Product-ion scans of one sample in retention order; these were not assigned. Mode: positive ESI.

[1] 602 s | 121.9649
strong (>30%): 121.9652
weak (<5%): 120.0831 81.0443

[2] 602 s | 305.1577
strong (>30%): 305.1567
medium (5-30%): 303.1396 303.0895 257.9808 212.2352 190.0205
weak (<5%): 273.0545 261.1364 244.2198 191.0192

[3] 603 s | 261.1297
strong (>30%): 261.1300
medium (5-30%): 242.9370 219.1324 189.0118 90.9739
weak (<5%): 175.0840

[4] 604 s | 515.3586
strong (>30%): 515.3578
medium (5-30%): 513.5214 512.4894 512.3205 491.1481 450.1698 436.9438 428.7307 427.1893 283.2615 226.9573 199.9844 147.0089 140.9060 92.0596
weak (<5%): 513.8427 513.3701 512.4366 512.3828 470.9802 450.0134 435.3559 411.2661 111.1231

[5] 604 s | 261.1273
strong (>30%): 261.1304
medium (5-30%): 217.1267 202.1176 179.1236 175.0654 118.0656 90.9752
weak (<5%): 150.1113

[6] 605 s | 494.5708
strong (>30%): 494.5644
medium (5-30%): 492.5591 453.3339 435.3668 377.2189 98.9797
weak (<5%): 491.4210 436.3689 424.9824 411.3155 375.2516 338.1366 329.0024 326.9955 308.8099 301.0524 299.1895 254.0539 232.9757 222.9775 206.1081 189.0478 178.1588 151.0135 119.0857 90.9774

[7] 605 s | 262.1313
strong (>30%): 260.1484 221.1691 164.0463 149.0636 147.0847

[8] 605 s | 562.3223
strong (>30%): 559.3813
medium (5-30%): 560.5169 560.3926 560.3447 559.5113 536.3665 533.7437 518.9657 516.3354 515.3218 505.2726 497.3820 495.2574 458.2889 457.2704 441.2595 418.1423 391.1342 310.3104 283.2740 254.1400 226.9500 197.1923 189.1686 183.0603 127.0822 115.1072
weak (<5%): 518.4683 513.3639 480.9455 479.2786 422.3316 312.2914 233.0318 232.0617

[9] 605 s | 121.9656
strong (>30%): 121.9651
weak (<5%): 81.0474

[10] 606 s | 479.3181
strong (>30%): 479.3208
medium (5-30%): 476.3240 311.1410 124.9358 98.9838 93.0671
weak (<5%): 440.1394 431.3502 414.2224 381.3183 379.0962 360.1792 311.2879 272.9827 256.2995 240.9684 228.0936 221.1212 127.1533 114.0852 100.9852 85.0279

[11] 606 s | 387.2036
strong (>30%): 385.2904 385.2562 367.0857 317.2128 150.0905 80.9482
medium (5-30%): 251.1254 249.1438 247.0935 241.1142

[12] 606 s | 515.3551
strong (>30%): 515.3574
medium (5-30%): 513.3863 513.2401 509.4590 507.1795 497.3254 479.3391 472.0602 451.1969 435.0966 382.9948 369.2247 319.2160 256.2670 235.0210 151.0714 147.9374 133.0880 116.9969
weak (<5%): 439.2763 379.0262

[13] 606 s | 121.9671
strong (>30%): 121.9657
weak (<5%): 103.9541

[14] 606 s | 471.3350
strong (>30%): 469.3438 468.5386 468.4852 451.3687 450.2758 425.3315 404.9717 401.2670 400.0829 342.9582 255.2331 216.1088 107.9651 83.0837

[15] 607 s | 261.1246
strong (>30%): 148.0137 147.0805 126.0245 90.9757

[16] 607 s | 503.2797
strong (>30%): 503.2830
medium (5-30%): 501.3762 500.5312 500.3590 487.3117 483.0513 458.2929 458.2556 457.2812 316.0849 304.2771 244.1714 230.9940 198.0190 87.9757
weak (<5%): 441.2831

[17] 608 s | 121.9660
strong (>30%): 121.9664
medium (5-30%): 122.0939 122.0717
weak (<5%): 121.0751

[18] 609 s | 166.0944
strong (>30%): 166.0980 124.0858
medium (5-30%): 125.0765 123.0820 84.0429 83.0616
weak (<5%): 148.0898 138.0953 109.0416

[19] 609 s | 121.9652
strong (>30%): 121.9656
weak (<5%): 98.9534 90.9362 82.9382

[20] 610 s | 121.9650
strong (>30%): 121.9644
weak (<5%): 82.0638

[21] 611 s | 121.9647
strong (>30%): 121.9641
weak (<5%): 104.1351 103.8622

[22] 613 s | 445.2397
strong (>30%): 445.2419 443.3319 443.3031
medium (5-30%): 411.1548 400.2403 399.2299 342.2053 298.0159 268.9542 165.0857 131.0731

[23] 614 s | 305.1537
strong (>30%): 305.1580
medium (5-30%): 303.1425 245.1185 212.2273 91.0538
weak (<5%): 213.2391

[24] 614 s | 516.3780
strong (>30%): 514.3455 513.5208 513.3488 499.4351 479.3248 469.3344 399.7709 383.2036 355.2070 242.2860 101.0737

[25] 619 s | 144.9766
strong (>30%): 121.9653
medium (5-30%): 131.9606

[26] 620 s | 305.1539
strong (>30%): 305.1577
medium (5-30%): 303.1641 302.9834 237.0967 212.2345 212.0061 201.1366 190.0217 171.9941 168.0441 151.0132 147.0135 104.0097 101.0713 87.9750

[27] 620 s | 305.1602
strong (>30%): 305.1573
medium (5-30%): 251.1030 212.2275 212.1206 168.0405 104.0078 80.0483
weak (<5%): 91.0518

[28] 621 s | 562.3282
strong (>30%): 562.3266 560.3868 559.3778
medium (5-30%): 560.5126 559.8596 559.5200 559.4703 554.1158 479.3333 473.2684 416.1219 326.8816 308.2929 279.0049 272.1956 261.1353 226.9487 183.0604 177.0589 90.9770

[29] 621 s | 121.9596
strong (>30%): 98.9488

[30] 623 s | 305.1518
strong (>30%): 287.2529 248.1588 213.2482 190.0173 170.0357 169.0270 168.0378 147.0142
medium (5-30%): 303.1617 212.2423 173.0540 109.0991 104.0074

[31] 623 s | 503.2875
strong (>30%): 503.2836
medium (5-30%): 501.3433 500.4279 483.0815 480.9881 450.7182 439.0139 437.2031 299.1264 282.1423 147.0130
weak (<5%): 499.8983 458.2832 436.8612 375.1434

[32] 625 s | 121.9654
strong (>30%): 121.9646
medium (5-30%): 122.0955 122.0751

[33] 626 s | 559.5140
strong (>30%): 559.5167
medium (5-30%): 515.3144 158.9647 87.0445
weak (<5%): 557.5522 556.3753 546.2926 524.2557 515.3595 515.0190 506.3313 503.2068 499.2542 469.3036 412.9460 358.9574 355.1305 330.0325 242.2829 204.0794 203.1304 157.1208 151.0710 99.1124

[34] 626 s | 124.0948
strong (>30%): 107.0574 84.0560 84.0419 83.0587

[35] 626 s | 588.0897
strong (>30%): 585.4280 585.3889 583.1047 561.3883 548.2306 547.0142 545.0109 479.2943 418.9895 370.2569 362.1655 349.2689 344.2314 330.2487 311.2190 301.2243 287.0866 285.8527 283.1643 276.1289 274.1983 254.0068 198.1253 190.0506 173.1486 153.0504

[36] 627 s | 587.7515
strong (>30%): 585.3795 584.5941 574.3941 539.4312 532.4140 526.9863 523.2656 521.0784 503.5385 379.1414 305.2068 301.1966 286.1834 273.9106 226.9514 117.0965 113.1315

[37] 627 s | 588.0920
strong (>30%): 586.4833 585.5438 585.3748 584.8937 560.1480 546.9800 546.1500 523.2662 521.3843 502.3434 479.3213 387.2273 372.2355 366.9727 365.3497 284.9543 272.1993 243.1723 242.2372 226.9526 221.1155 214.1588 198.9980 115.1103

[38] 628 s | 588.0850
strong (>30%): 580.6868 566.3345 496.3217 415.1830 411.1112 369.1097 341.2351 284.3044 282.2925 266.8552 243.1740 232.9705 226.9484 185.1308 173.1614 145.1014 123.0777 116.1119 115.1136 81.0270

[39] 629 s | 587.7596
strong (>30%): 583.6226 553.8493 543.3532 538.8398 533.1413 471.3503 460.2424 359.2611 353.0340 327.1295 301.3090 295.1853 283.2851 276.1902 273.2336 266.9995 266.8571 247.1774 233.0131 215.1574 173.1543 81.0288

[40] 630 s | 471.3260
strong (>30%): 471.3280
medium (5-30%): 469.4177 469.3429 468.4312 468.3665 429.3398 356.1366 283.1626 252.9785
weak (<5%): 468.5446 433.2557 429.0021 406.3346

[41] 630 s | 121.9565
strong (>30%): 80.9384

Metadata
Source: Homo sapiens
MS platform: maXis impact HD
Preparation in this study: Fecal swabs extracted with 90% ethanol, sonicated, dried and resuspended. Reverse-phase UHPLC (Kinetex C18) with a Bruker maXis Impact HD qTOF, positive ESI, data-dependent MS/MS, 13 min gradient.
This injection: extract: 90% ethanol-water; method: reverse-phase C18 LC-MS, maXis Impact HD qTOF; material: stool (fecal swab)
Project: American Gut Phase 1 - Metabolomics
MassIVE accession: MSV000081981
